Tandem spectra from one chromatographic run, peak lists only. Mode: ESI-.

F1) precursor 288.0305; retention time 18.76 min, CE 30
59.0138(1.00) 185.9624(0.05) 203.9727(0.11) 227.9732(0.16) 228.9805(0.05)

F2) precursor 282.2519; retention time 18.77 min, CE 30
117.8674(0.07) 201.0262(0.12) 225.8004(0.07) 282.2516(1.00)

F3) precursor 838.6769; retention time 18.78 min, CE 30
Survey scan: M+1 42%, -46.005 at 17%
141.0167(1.00) 173.0453(0.37) 173.0813(0.06) 696.6514(0.19)

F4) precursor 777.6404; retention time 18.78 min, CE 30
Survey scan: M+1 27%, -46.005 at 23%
112.9855(1.00) 121.9385(0.12) 141.0165(0.20) 209.8585(0.12) 218.2713(0.12) 244.0150(0.13) 272.2718(0.12) 294.1926(0.13) 312.6903(0.13) 389.2567(0.37) 484.8429(0.14) 717.5912(0.14)

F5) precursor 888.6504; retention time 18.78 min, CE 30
141.0172(1.00) 387.7775(0.25) 815.7039(0.41) 828.7684(0.28)

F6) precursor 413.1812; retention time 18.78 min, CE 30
59.0138(1.00) 177.1539(0.45) 386.1609(0.38) 410.2424(0.35)

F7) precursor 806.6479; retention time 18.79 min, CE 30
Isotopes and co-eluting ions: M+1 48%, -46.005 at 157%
86.1141(0.06) 96.3997(0.06) 102.9180(0.06) 114.3198(0.05) 141.0166(1.00)

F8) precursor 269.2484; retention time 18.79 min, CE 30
59.0139(0.12) 269.2494(1.00)

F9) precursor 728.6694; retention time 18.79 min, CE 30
243.7806(0.14) 279.2346(0.15) 281.2491(1.00) 320.9465(0.14) 403.0479(0.13) 424.4150(0.14) 426.4243(0.16) 436.4206(0.13) 474.8639(0.14) 544.7864(0.14) 667.6487(0.18) 668.6422(0.62)

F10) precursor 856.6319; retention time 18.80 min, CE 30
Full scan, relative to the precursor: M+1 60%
100.9335(1.00) 158.9754(0.75) 159.0663(0.04)

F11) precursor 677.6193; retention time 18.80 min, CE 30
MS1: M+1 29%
75.9302(0.96) 177.9749(1.00) 199.7410(0.99)

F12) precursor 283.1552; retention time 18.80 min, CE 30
99.0451(0.85) 283.1552(1.00)

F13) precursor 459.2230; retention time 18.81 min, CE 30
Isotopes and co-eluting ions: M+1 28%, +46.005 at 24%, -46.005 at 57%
51.5276(0.37) 59.0137(1.00) 61.9883(0.48) 65.8613(0.38) 119.3567(0.35) 120.7906(0.34) 136.3409(0.34) 459.2267(0.78)

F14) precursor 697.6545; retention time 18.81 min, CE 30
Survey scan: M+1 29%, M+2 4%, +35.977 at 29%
241.2180(0.02) 253.2169(0.03) 254.2208(0.02) 269.2487(0.02) 270.2468(0.02) 337.3470(0.02) 365.3792(0.03) 366.3834(0.04) 383.3527(0.05) 384.3576(0.04) 411.3846(0.09) 412.3876(0.13) 426.3925(0.03) 427.3993(0.05) 439.3952(0.04) 454.4272(0.05) 455.4304(0.08) 466.4258(0.03) 467.4289(0.06) 661.6321(0.03) 679.6477(0.03) 697.6542(1.00)

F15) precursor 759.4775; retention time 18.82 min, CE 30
121.0302(0.04) 152.9955(0.26) 277.2172(0.29) 279.2333(0.26) 303.2331(1.00) 304.2376(0.15) 305.2482(0.35) 306.2520(0.07) 413.3899(0.04) 439.2238(0.09) 602.7826(0.04) 697.6552(0.08) 698.6575(0.59) 699.6617(0.24)

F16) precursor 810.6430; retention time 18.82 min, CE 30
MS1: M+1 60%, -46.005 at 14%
112.9854(1.00) 145.0519(0.06) 164.9167(0.06) 281.2501(0.07) 523.6877(0.07) 731.5967(0.08)

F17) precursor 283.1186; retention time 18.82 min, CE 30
201.0245(1.00)

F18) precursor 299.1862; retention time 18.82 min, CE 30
59.0138(0.48) 87.0086(0.38) 217.0025(1.00) 295.0237(0.19)

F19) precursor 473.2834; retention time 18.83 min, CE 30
59.0139(0.21) 169.9060(0.07) 473.2829(1.00)

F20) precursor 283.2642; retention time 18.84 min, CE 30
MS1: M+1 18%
201.0247(0.01) 283.2642(1.00)

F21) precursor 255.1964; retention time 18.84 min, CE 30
255.1623(0.01) 255.1982(0.08) 255.2326(1.00) 255.2589(0.02)

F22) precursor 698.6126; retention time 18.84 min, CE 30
411.3881(0.50) 412.3905(1.00) 413.3954(0.75) 447.1742(0.43) 455.4265(0.86) 456.4302(0.71) 467.4297(0.67) 515.8140(0.47)

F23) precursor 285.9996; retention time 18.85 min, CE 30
59.0138(1.00) 72.0636(0.12) 183.9685(0.12) 242.3032(0.12)

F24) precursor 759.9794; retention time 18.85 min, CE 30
152.9957(0.26) 277.2166(0.29) 278.2214(0.07) 279.2322(0.25) 303.2328(1.00) 303.2750(0.06) 304.2359(0.17) 305.2483(0.30) 306.2520(0.10) 439.2238(0.07) 699.6600(0.10)

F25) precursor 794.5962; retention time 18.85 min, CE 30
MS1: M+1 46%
104.0722(0.59) 158.9750(1.00) 373.9325(0.56) 592.8456(0.64)

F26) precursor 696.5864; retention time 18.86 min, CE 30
241.2169(0.26) 253.2161(0.26) 269.2495(0.10) 270.2454(0.16) 281.2482(0.12) 337.3502(0.13) 365.3804(0.40) 383.3516(0.42) 392.3924(0.09) 410.4014(0.24) 411.3839(1.00) 418.4087(0.08) 426.3967(0.31) 436.4182(0.08) 438.3963(0.22) 452.4131(0.11) 454.4280(0.63) 466.4274(0.62) 636.6259(0.45) 637.6397(0.07) 660.6298(0.15) 678.6390(0.18)

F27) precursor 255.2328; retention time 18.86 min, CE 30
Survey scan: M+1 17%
173.0453(0.01) 255.2327(1.00)

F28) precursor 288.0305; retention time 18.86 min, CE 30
59.0138(1.00) 185.9628(0.06) 203.9726(0.11) 227.9731(0.14) 228.9804(0.05)

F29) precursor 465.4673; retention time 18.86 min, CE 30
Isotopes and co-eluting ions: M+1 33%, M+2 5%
59.0138(0.12) 61.9883(0.02) 310.0450(0.01) 405.2877(0.03) 465.4681(1.00)

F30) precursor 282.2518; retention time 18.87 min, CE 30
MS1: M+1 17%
70.2898(0.06) 95.7455(0.08) 100.8233(0.07) 201.0250(0.11) 282.2517(1.00)

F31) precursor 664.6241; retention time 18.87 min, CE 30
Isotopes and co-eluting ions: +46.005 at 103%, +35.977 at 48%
100.9341(0.06) 103.0888(0.05) 116.0023(0.05) 254.2485(0.11) 284.2600(0.09) 351.3644(0.06) 397.3678(0.08) 422.4004(0.11) 616.6065(0.10) 664.6249(1.00)

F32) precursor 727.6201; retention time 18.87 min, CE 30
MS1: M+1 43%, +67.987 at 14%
84.8946(0.26) 121.0301(1.00) 281.2492(0.66) 667.6392(0.88)

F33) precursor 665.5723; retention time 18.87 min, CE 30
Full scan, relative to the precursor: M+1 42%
101.9120(0.54) 269.3353(0.57) 617.6099(1.00)

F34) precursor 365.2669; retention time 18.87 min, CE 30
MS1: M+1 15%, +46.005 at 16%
59.0138(0.12) 69.7217(0.09) 73.3914(0.08) 74.8337(0.09) 86.2203(0.08) 111.4518(0.09) 112.6354(0.09) 120.6229(0.10) 128.8144(0.09) 149.6993(0.11) 283.2639(1.00) 320.5842(0.11) 365.2686(0.15)

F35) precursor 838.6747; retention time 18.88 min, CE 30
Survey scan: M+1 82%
265.2178(0.42) 279.2323(1.00) 302.1638(0.14) 381.3721(0.38) 395.3934(0.21)

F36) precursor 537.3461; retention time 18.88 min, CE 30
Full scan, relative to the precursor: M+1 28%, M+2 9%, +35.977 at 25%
59.0139(1.00) 77.8969(0.25) 170.9154(0.25) 172.9371(0.24) 204.9606(0.23) 477.3290(0.58)

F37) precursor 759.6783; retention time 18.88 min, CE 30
121.0297(0.09) 152.9958(0.26) 275.2005(0.07) 277.2171(0.31) 279.2340(0.19) 280.2376(0.06) 303.2325(1.00) 304.2369(0.19) 305.2481(0.41) 306.2529(0.11) 439.2240(0.09) 614.5450(0.05)

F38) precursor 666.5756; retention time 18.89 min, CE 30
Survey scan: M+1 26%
98.0355(0.82) 224.8985(1.00) 263.9781(0.91) 389.1834(0.84) 464.2251(0.89)

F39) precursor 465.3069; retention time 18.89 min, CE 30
59.0138(1.00) 61.9881(0.12) 405.2884(0.46) 457.1837(0.07)

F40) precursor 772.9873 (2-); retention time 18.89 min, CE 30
152.9957(0.15) 303.2328(1.00) 304.2363(0.17) 305.2481(0.37) 306.2510(0.07) 439.2254(0.11)

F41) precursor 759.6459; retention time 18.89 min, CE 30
121.0294(0.09) 152.9955(0.29) 275.2027(0.10) 277.2172(0.30) 279.2337(0.19) 303.2326(1.00) 304.2384(0.09) 305.2491(0.59) 306.2545(0.07) 439.2252(0.07) 441.2485(0.06)

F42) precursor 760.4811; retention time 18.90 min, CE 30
121.0300(0.16) 152.9962(0.26) 277.2188(0.28) 279.2335(0.15) 303.2330(1.00) 304.2377(0.34) 305.2489(0.42) 306.2533(0.25)

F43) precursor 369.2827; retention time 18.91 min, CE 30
59.0138(0.42) 75.9342(0.18) 107.8907(0.20) 119.9294(0.18) 369.2831(1.00)

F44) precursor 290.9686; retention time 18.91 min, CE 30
59.0139(0.15) 61.9882(1.00) 209.1919(0.06) 218.1935(0.06)

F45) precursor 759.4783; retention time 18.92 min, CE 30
87.1160(0.07) 121.0296(0.35) 152.9963(0.29) 277.2192(0.25) 279.2332(0.25) 303.2324(1.00) 303.2679(0.08) 304.2380(0.18) 305.2478(0.49) 439.2261(0.10)

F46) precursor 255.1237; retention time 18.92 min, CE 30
173.0460(1.00)

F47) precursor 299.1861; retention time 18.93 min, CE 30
59.0139(1.00) 87.0092(0.41) 217.0036(0.78)

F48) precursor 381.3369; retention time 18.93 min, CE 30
160.9568(0.23) 217.0041(0.44) 332.3282(0.22) 381.3392(1.00)

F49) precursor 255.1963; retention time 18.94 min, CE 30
173.0452(0.13) 255.1982(1.00)

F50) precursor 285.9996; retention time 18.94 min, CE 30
59.0137(1.00) 225.9784(0.15) 228.2602(0.12) 284.1338(0.13)

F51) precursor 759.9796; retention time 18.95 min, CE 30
80.8673(0.09) 121.0294(0.11) 147.9630(0.08) 152.9965(0.29) 277.2183(0.27) 279.2338(0.27) 303.2333(1.00) 304.2378(0.16) 305.2481(0.56) 306.2518(0.08)

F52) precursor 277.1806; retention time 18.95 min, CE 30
51.0042(0.16) 59.0138(0.35) 66.1071(0.17) 202.7261(0.20) 277.1832(1.00)

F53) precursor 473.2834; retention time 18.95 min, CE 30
59.0139(0.26) 87.0087(0.08) 249.1470(0.09) 345.0057(0.08) 473.2803(1.00)

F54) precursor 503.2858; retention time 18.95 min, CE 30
59.0138(1.00) 66.8875(0.42) 94.0140(0.39) 404.0901(0.46)

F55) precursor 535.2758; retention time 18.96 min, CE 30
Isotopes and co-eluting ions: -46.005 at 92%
59.0142(0.98) 61.9887(1.00) 99.0456(0.93) 165.1173(0.76)

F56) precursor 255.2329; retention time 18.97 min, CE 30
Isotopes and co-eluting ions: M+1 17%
173.0453(0.01) 255.2325(1.00)

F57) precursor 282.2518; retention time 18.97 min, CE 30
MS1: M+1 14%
83.0504(0.07) 139.0766(0.08) 201.0243(0.07) 239.1642(0.09) 282.2514(1.00)

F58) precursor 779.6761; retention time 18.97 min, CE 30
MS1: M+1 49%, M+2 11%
81.9637(0.05) 607.5994(0.08) 719.6541(0.23) 737.4971(0.04) 737.6667(1.00) 738.6694(0.18) 779.6768(0.84)

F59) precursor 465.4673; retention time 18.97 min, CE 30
59.0138(1.00) 61.9883(0.29) 115.0201(0.09) 240.9695(0.09) 405.2854(0.38) 408.1171(0.09) 412.8102(0.09) 465.4711(0.47)

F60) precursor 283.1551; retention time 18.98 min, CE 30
201.0256(1.00)

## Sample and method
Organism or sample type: Caenorhabditis elegans
MS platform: Thermo Orbitrap ID-X Tribrid
Study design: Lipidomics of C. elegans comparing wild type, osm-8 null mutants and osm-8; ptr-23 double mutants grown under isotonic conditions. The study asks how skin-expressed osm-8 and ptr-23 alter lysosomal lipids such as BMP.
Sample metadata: genotype: osm-8(dr170) ptr-23(dr180) double mutant; material: whole worms (day 1 adults); time: day 1 adult; medium: NGM plates with OP50, 51 mM NaCl; method: negative mode lipidomics, C18
Dataset: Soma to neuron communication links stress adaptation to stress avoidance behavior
